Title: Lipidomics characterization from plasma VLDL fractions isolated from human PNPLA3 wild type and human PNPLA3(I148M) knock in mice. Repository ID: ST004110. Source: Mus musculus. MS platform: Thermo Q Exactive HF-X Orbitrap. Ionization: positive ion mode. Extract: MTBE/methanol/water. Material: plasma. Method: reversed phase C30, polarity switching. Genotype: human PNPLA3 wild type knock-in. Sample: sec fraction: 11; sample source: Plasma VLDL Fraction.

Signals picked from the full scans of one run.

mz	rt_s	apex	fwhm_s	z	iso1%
679.6353	1054	1.3e5	40	-	-
430.3644	1054	1.2e5	18	-	-
221.1012	1055	1.7e5	47	-	-
340.3323	1055	1.4e5	78	-	-
224.9641	1055	1.4e5	36	-	-
272.9697	1055	1.4e5	42	-	-
274.2016	1055	1.4e5	24	-	-
831.6692	1055	1.2e5	7	-	-
266.1477	1055	1.2e5	25	-	-
390.2980	1055	1.2e5	16	-	-
562.5757	1055	1.1e5	9	-	-
201.1235	1055	1.0e5	11	-	-
1048.3200	1055	3.1e5	5	-	-
276.1191	1055	2.8e5	323	-	-
1047.3213	1055	2.2e5	4	-	-
1022.3042	1055	2.2e5	4	1	92
393.3336	1055	1.9e5	159	-	-
503.4940	1055	1.7e5	155	-	-
215.1755	1055	1.4e5	47	-	-
732.5475	1055	1.4e5	10	-	-
212.1758	1055	1.3e5	26	-	-
365.1925	1055	1.3e5	55	-	-
335.2191	1055	1.2e5	18	-	-
1049.3197	1056	3.4e5	4	-	-
689.6437	1056	1.3e5	38	-	-
517.5100	1056	1.2e5	11	-	-
210.0986	1056	1.1e5	7	-	-
919.8811	1057	1.7e5	4	-	-
956.8767	1057	1.7e5	5	-	-
496.3850	1057	1.6e5	68	-	-
241.0698	1057	1.5e5	8	-	-
291.2539	1057	1.3e5	41	-	-
266.1385	1057	1.2e5	9	-	-
407.3344	1057	1.2e5	4	-	-
214.0500	1058	1.9e5	260	-	-
408.3324	1058	1.7e5	84	-	-
513.4200	1059	1.5e5	26	-	-
240.1809	1059	1.3e5	53	-	-
557.4464	1059	1.3e5	23	-	-
790.5894	1059	1.2e5	10	-	-
210.0852	1059	1.1e5	6	-	-
339.2139	1060	1.2e5	11	-	-
240.1900	1060	1.1e5	14	-	-
341.1571	1061	1.4e5	16	-	-
240.1706	1061	1.4e5	20	-	-
211.0928	1061	1.3e5	16	-	-
305.1574	1061	1.3e5	14	-	-
275.1170	1061	1.0e5	5	-	-
216.1595	1062	1.3e5	17	-	-
353.2296	1062	1.1e5	11	-	-
337.1606	1062	1.1e5	17	-	-
272.1857	1063	1.4e5	10	-	-
229.1047	1063	1.3e5	10	-	-
592.5679	1063	1.3e5	5	-	-
278.1602	1063	1.2e5	16	-	-
965.8642	1063	1.2e5	8	-	-
281.1598	1063	1.2e5	12	-	-
506.5132	1063	1.2e5	10	-	-
381.3406	1063	1.1e5	11	-	-
676.6036	1064	3.4e5	6	1	42
360.3238	1064	1.3e5	9	-	-
369.3501	1064	1.2e5	10	-	-
309.1672	1064	1.1e5	9	-	-
243.1564	1065	2.5e5	144	-	-
987.8467	1065	1.3e5	8	-	-
266.1477	1065	1.2e5	4	-	-
329.1571	1065	9.9e4	12	-	-
757.6935	1066	1.1e5	5	-	-
618.5616	1066	1.1e5	4	-	-
245.1362	1067	1.4e5	53	-	-
295.2128	1067	1.3e5	12	-	-
301.1263	1067	1.2e5	7	-	-
277.2021	1067	1.2e5	33	-	-
264.1813	1067	1.2e5	20	-	-
248.1869	1068	1.3e5	41	-	-
261.1963	1068	1.2e5	18	-	-
235.1915	1068	1.2e5	14	-	-
265.1326	1068	1.1e5	7	-	-
661.6613	1068	1.0e5	5	-	-
770.6903	1069	1.3e5	48	-	-
230.1752	1069	1.2e5	18	-	-
263.2230	1069	1.0e5	6	-	-
761.6723	1070	1.4e5	11	-	-
432.2385	1070	1.2e5	15	-	-
242.0349	1070	1.2e5	16	-	-
204.1240	1070	1.2e5	7	-	-
240.1082	1070	1.1e5	15	-	-
241.0697	1070	1.0e5	12	-	-
369.2978	1070	2.5e5	260	-	-
213.1711	1070	1.9e5	129	-	-
282.1176	1070	1.5e5	39	-	-
321.2643	1070	1.4e5	18	-	-
294.9390	1070	1.4e5	14	-	-
320.2559	1070	1.2e5	4	-	-
302.2338	1070	1.1e5	18	-	-
250.1297	1070	1.0e5	13	-	-
297.2035	1071	1.6e5	28	-	-
476.3072	1071	1.5e5	36	-	-
353.2299	1071	1.1e5	5	-	-
563.5337	1072	4.2e5	150	1	46
339.2141	1072	1.4e5	21	-	-
536.5231	1072	1.3e5	25	-	-
228.1457	1072	1.1e5	11	-	-
241.2023	1073	2.9e5	520	-	-
262.1132	1073	1.9e5	349	-	-
392.2881	1073	1.4e5	18	-	-
531.5253	1073	1.4e5	18	-	-
343.2458	1073	1.3e5	34	-	-
679.6358	1073	1.2e5	12	-	-
634.6330	1073	1.1e5	10	-	-
546.2860	1074	1.6e5	82	-	-
381.1496	1074	1.6e5	26	-	-
637.6251	1074	1.4e5	28	-	-
466.3753	1074	1.2e5	13	-	-
1071.9411	1074	1.2e5	7	-	-
275.1466	1074	1.2e5	11	-	-
1055.9458	1075	4.1e5	6	1	80
291.2540	1075	1.4e5	7	-	-
667.6628	1075	1.1e5	15	-	-
385.2927	1076	2.2e5	245	-	-
1026.9352	1076	2.0e5	4	-	-
421.3518	1076	1.7e5	29	-	-
747.5243	1076	1.7e5	17	-	-
226.0121	1076	1.4e5	23	-	-
219.0860	1076	1.4e5	27	-	-
790.5903	1076	1.4e5	5	-	-
534.5445	1077	1.9e5	114	-	-
542.4270	1077	1.5e5	27	-	-
744.5937	1078	1.7e5	5	1	73
235.1916	1078	1.2e5	4	-	-
258.1562	1078	1.2e5	22	-	-
265.1326	1078	1.1e5	6	-	-
333.2399	1078	1.4e5	37	-	-
309.1676	1078	1.1e5	9	-	-
341.2301	1078	1.1e5	9	-	-
256.0870	1079	1.5e5	8	-	-
337.1381	1079	1.0e5	15	-	-
259.1521	1079	1.0e5	6	-	-
338.2176	1080	1.5e5	22	-	-
214.1803	1080	1.5e5	9	-	-
270.1560	1080	1.2e5	11	-	-
293.1970	1081	1.2e5	9	-	-
366.1396	1082	1.2e5	7	-	-
261.2425	1082	9.9e4	17	-	-
425.3666	1084	2.2e5	299	-	-
323.2190	1084	2.1e5	130	-	-
217.1198	1084	1.4e5	7	-	-
661.6614	1084	1.2e5	11	-	-
381.3403	1084	1.1e5	8	-	-
244.1406	1085	1.6e5	39	-	-
409.1985	1085	1.3e5	16	-	-
315.1225	1085	1.3e5	25	-	-
407.3350	1085	1.2e5	22	-	-
274.2015	1085	1.2e5	7	-	-
689.6430	1086	1.7e5	27	-	-
224.9629	1086	1.6e5	26	-	-
245.1722	1086	1.5e5	17	-	-
222.1713	1086	1.3e5	14	-	-
241.0697	1086	1.3e5	25	-	-
311.1447	1086	1.2e5	29	-	-
281.1601	1086	1.2e5	33	-	-
287.1827	1086	1.2e5	7	-	-
1122.3380	1087	3.4e5	4	1	92
697.6605	1087	1.6e5	5	-	-
293.1723	1087	1.5e5	30	-	-
215.1755	1087	1.5e5	39	-	-
335.2191	1087	1.5e5	28	-	-
291.2539	1087	1.3e5	34	-	-
343.1539	1087	1.3e5	74	-	-
207.1493	1087	1.2e5	32	-	-
373.1832	1087	1.2e5	19	-	-
349.2347	1087	1.2e5	8	-	-
306.0312	1087	1.0e5	7	-	-
785.6887	1087	9.9e4	5	-	-
719.6465	1088	4.0e5	10	1	50
230.1239	1088	3.8e5	421	-	-
714.6887	1088	2.9e5	10	-	-
1096.3240	1088	2.2e5	4	1	99
240.1706	1088	1.8e5	18	-	-
297.1672	1088	1.7e5	182	-	-
293.2088	1088	1.3e5	25	-	-
392.2881	1088	1.3e5	25	-	-
452.3584	1089	1.7e5	315	-	-
257.1723	1089	1.7e5	423	-	-
323.1455	1089	1.6e5	225	-	-
748.5226	1089	1.6e5	31	-	-
222.1349	1089	1.5e5	48	-	-
209.1649	1089	1.4e5	47	-	-
578.5710	1089	1.4e5	13	-	-
340.3323	1089	1.3e5	26	-	-
203.1505	1089	1.2e5	13	-	-
513.4200	1089	1.2e5	8	-	-
211.1442	1089	1.1e5	11	-	-
272.1858	1089	1.1e5	18	-	-
740.5794	1091	1.3e5	18	-	-
216.1457	1091	1.2e5	20	-	-
740.7020	1092	1.2e5	4	-	-
413.3240	1092	1.1e5	15	-	-
338.2173	1092	1.1e5	5	-	-
770.6908	1092	1.1e5	14	-	-
